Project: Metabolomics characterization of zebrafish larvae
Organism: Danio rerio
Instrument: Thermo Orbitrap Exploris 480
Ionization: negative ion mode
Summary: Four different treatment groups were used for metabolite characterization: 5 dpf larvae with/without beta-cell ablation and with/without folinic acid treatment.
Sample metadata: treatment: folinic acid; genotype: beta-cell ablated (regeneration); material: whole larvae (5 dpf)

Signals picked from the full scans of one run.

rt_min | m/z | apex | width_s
2.61 | 213.113 | 2.3e5 | 8
2.61 | 201.150 | 2.1e5 | 5
2.61 | 454.102 | 1.2e5 | 5
2.61 | 406.100 | 1.2e5 | 4
2.61 | 218.013 | 1.1e5 | 5
2.61 | 214.833 | 8.1e4 | 7
2.61 | 212.835 | 6.7e4 | 6
2.61 | 337.035 | 6.0e4 | 6
2.61 | 279.233 | 5.7e4 | 5
2.61 | 107.050 | 5.7e4 | 4
2.62 | 446.096 | 3.6e5 | 5
2.62 | 115.076 | 2.5e5 | 4
2.62 | 222.023 | 2.0e5 | 5
2.62 | 185.118 | 1.7e5 | 11
2.62 | 159.030 | 1.7e5 | 5
2.62 | 71.014 | 1.5e5 | 7
2.62 | 895.533 | 1.3e5 | 10
2.62 | 240.059 | 1.3e5 | 9
2.62 | 164.047 | 1.3e5 | 5
2.62 | 181.062 | 9.5e4 | 5
2.62 | 188.065 | 9.3e4 | 5
2.62 | 175.025 | 5.9e4 | 8
2.62 | 303.018 | 5.7e4 | 3
2.62 | 237.090 | 5.5e4 | 4
2.62 | 181.974 | 5.5e4 | 4
2.63 | 257.176 | 3.6e5 | 5
2.63 | 227.129 | 2.6e5 | 14
2.63 | 241.057 | 1.0e5 | 10
2.63 | 98.283 | 8.1e4 | 7
2.63 | 545.279 | 7.5e4 | 7
2.63 | 434.201 | 7.2e4 | 3
2.63 | 398.291 | 6.7e4 | 11
2.65 | 78.919 | 4.7e5 | 2
2.65 | 178.815 | 1.6e5 | 5
2.65 | 350.164 | 1.2e5 | 6
2.65 | 267.748 | 1.1e5 | 4
2.65 | 180.813 | 8.3e4 | 14
2.65 | 269.746 | 7.0e4 | 14
2.65 | 561.156 | 6.3e4 | 5
2.66 | 104.025 | 3.1e5 | 22
2.66 | 161.009 | 3.1e5 | 9
2.66 | 385.065 | 2.5e5 | 5
2.66 | 126.031 | 2.1e5 | 9
2.66 | 252.091 | 1.2e5 | 5
2.66 | 206.034 | 1.1e5 | 5
2.66 | 338.165 | 9.8e4 | 3
2.66 | 194.906 | 8.5e4 | 3
2.66 | 535.198 | 8.1e4 | 3
2.66 | 214.060 | 5.9e4 | 4
2.66 | 883.647 | 5.6e4 | 6
2.67 | 311.698 | 1.9e5 | 8
2.67 | 185.013 | 1.5e5 | 3
2.67 | 231.992 | 9.4e4 | 3
2.67 | 217.058 | 8.7e4 | 4
2.67 | 815.674 | 6.9e4 | 11
2.67 | 245.139 | 6.8e4 | 12
2.67 | 290.197 | 6.4e4 | 4
2.68 | 225.008 | 3.9e5 | 6
2.68 | 170.057 | 2.6e5 | 7
2.68 | 251.981 | 2.3e5 | 3
2.68 | 200.002 | 2.3e5 | 5
2.68 | 229.108 | 1.6e5 | 6
2.68 | 225.017 | 1.5e5 | 6
2.68 | 287.197 | 1.3e5 | 4
2.68 | 375.112 | 1.1e5 | 4
2.68 | 187.061 | 9.4e4 | 8
2.68 | 176.850 | 6.0e4 | 6
2.69 | 98.172 | 2.6e5 | 8
2.69 | 315.181 | 2.6e5 | 4
2.69 | 222.017 | 2.6e5 | 6
2.69 | 249.983 | 2.5e5 | 4
2.69 | 391.285 | 2.0e5 | 5
2.69 | 393.007 | 2.0e5 | 4
2.69 | 325.083 | 1.9e5 | 4
2.69 | 196.998 | 1.8e5 | 4
2.69 | 785.645 | 1.7e5 | 14
2.69 | 333.192 | 1.7e5 | 6
2.69 | 290.143 | 1.5e5 | 5
2.69 | 92.726 | 1.5e5 | 5
2.69 | 230.960 | 9.4e4 | 5
2.69 | 429.095 | 9.1e4 | 4
2.69 | 258.938 | 8.9e4 | 4
2.69 | 427.097 | 8.2e4 | 3
2.69 | 431.228 | 7.7e4 | 4
2.69 | 232.958 | 7.6e4 | 5
2.69 | 239.033 | 7.0e4 | 4
2.69 | 427.176 | 6.7e4 | 5
2.69 | 260.936 | 6.6e4 | 4
2.70 | 224.763 | 5.3e5 | 7
2.70 | 787.652 | 4.3e5 | 14
2.70 | 171.848 | 3.2e5 | 8
2.70 | 159.103 | 3.0e5 | 5
2.70 | 220.767 | 2.7e5 | 8
2.70 | 303.681 | 2.1e5 | 4
2.70 | 301.683 | 1.4e5 | 3
2.70 | 384.102 | 1.4e5 | 4
2.70 | 454.329 | 1.4e5 | 6
2.70 | 296.962 | 1.3e5 | 7
2.70 | 179.844 | 1.3e5 | 6
2.70 | 280.122 | 1.3e5 | 12
2.70 | 181.842 | 1.2e5 | 7
2.70 | 226.761 | 1.2e5 | 8
2.70 | 409.117 | 1.2e5 | 5
2.70 | 348.149 | 1.1e5 | 5
2.70 | 190.007 | 1.1e5 | 9
2.70 | 384.185 | 1.1e5 | 5
2.70 | 305.679 | 9.4e4 | 4
2.70 | 336.128 | 6.7e4 | 5
2.71 | 859.533 | 4.3e5 | 9
2.71 | 157.087 | 3.9e5 | 5
2.71 | 747.519 | 3.6e5 | 14
2.71 | 336.149 | 3.1e5 | 5
2.71 | 401.161 | 2.9e5 | 4
2.71 | 167.028 | 2.4e5 | 5
2.71 | 278.107 | 1.8e5 | 7
2.71 | 298.959 | 1.3e5 | 7
2.71 | 411.114 | 1.1e5 | 4
2.71 | 167.020 | 1.0e5 | 5
2.71 | 822.527 | 7.9e4 | 10
2.71 | 225.113 | 7.8e4 | 16
2.71 | 342.059 | 6.0e4 | 3
2.72 | 173.118 | 4.3e5 | 4
2.72 | 264.935 | 3.6e5 | 5
2.72 | 397.114 | 3.4e5 | 5
2.72 | 786.649 | 2.8e5 | 14
2.72 | 216.981 | 2.6e5 | 4
2.72 | 507.202 | 2.5e5 | 5
2.72 | 313.696 | 1.8e5 | 10
2.72 | 226.021 | 1.7e5 | 4
2.72 | 301.166 | 1.5e5 | 4
2.72 | 871.531 | 1.4e5 | 12
2.72 | 519.260 | 1.4e5 | 5
2.72 | 322.133 | 1.1e5 | 7
2.72 | 92.838 | 8.9e4 | 11
2.72 | 138.050 | 8.0e4 | 7
2.72 | 784.641 | 7.8e4 | 15
2.72 | 309.700 | 6.2e4 | 7
2.72 | 345.155 | 5.6e4 | 12
2.74 | 116.929 | 5.7e5 | 17
2.74 | 184.001 | 5.2e5 | 6
2.74 | 79.030 | 4.6e5 | 9
2.74 | 266.933 | 3.6e5 | 5
2.74 | 183.502 | 2.6e5 | 3
2.74 | 392.084 | 2.4e5 | 4
2.74 | 519.203 | 2.4e5 | 7
2.74 | 165.056 | 2.1e5 | 9
2.74 | 387.145 | 2.0e5 | 4
2.74 | 92.727 | 1.9e5 | 5
2.74 | 187.134 | 1.8e5 | 5
2.74 | 298.941 | 1.8e5 | 6
2.74 | 292.094 | 1.7e5 | 3
2.74 | 201.040 | 1.4e5 | 7
2.74 | 300.939 | 1.3e5 | 7
2.74 | 313.050 | 1.2e5 | 6
2.74 | 299.187 | 1.2e5 | 6
2.74 | 123.045 | 1.2e5 | 5
2.74 | 196.536 | 1.1e5 | 3
2.74 | 174.086 | 1.0e5 | 5
2.74 | 368.011 | 9.3e4 | 3
2.74 | 315.694 | 8.8e4 | 10
2.74 | 214.029 | 8.3e4 | 4
2.74 | 382.169 | 7.2e4 | 3
2.74 | 213.026 | 6.0e4 | 5
2.74 | 417.213 | 5.5e4 | 4
2.75 | 140.986 | 5.8e5 | 6
2.75 | 326.270 | 4.4e5 | 18
2.75 | 310.097 | 3.8e5 | 5
2.75 | 189.077 | 2.3e5 | 4
2.75 | 117.092 | 1.9e5 | 4
2.75 | 334.133 | 1.6e5 | 5
2.75 | 258.782 | 1.5e5 | 11
2.75 | 270.117 | 1.2e5 | 7
2.75 | 243.124 | 1.0e5 | 14
2.75 | 897.548 | 1.0e5 | 11
2.75 | 773.534 | 9.9e4 | 16
2.75 | 288.127 | 9.3e4 | 6
2.75 | 200.031 | 9.0e4 | 3
2.75 | 173.046 | 8.4e4 | 5
2.75 | 256.784 | 8.3e4 | 10
2.75 | 329.233 | 7.4e4 | 4
2.75 | 347.207 | 7.3e4 | 5
2.75 | 271.119 | 5.8e4 | 20
2.75 | 243.087 | 5.8e4 | 9
2.75 | 214.108 | 5.5e4 | 3
2.76 | 229.145 | 5.2e5 | 4
2.76 | 165.019 | 4.8e5 | 13
2.76 | 199.098 | 4.6e5 | 4
2.76 | 186.067 | 3.0e5 | 5
2.76 | 247.003 | 2.0e5 | 4
2.76 | 255.124 | 1.7e5 | 5
2.76 | 172.528 | 1.6e5 | 3
2.76 | 153.086 | 1.4e5 | 10
2.76 | 187.098 | 1.1e5 | 7
2.76 | 215.092 | 1.1e5 | 11
2.76 | 329.270 | 1.1e5 | 14
2.76 | 310.283 | 8.8e4 | 14
2.76 | 337.167 | 8.4e4 | 5
2.76 | 101.061 | 7.3e4 | 5
2.76 | 285.171 | 6.7e4 | 9
2.76 | 475.291 | 6.5e4 | 3
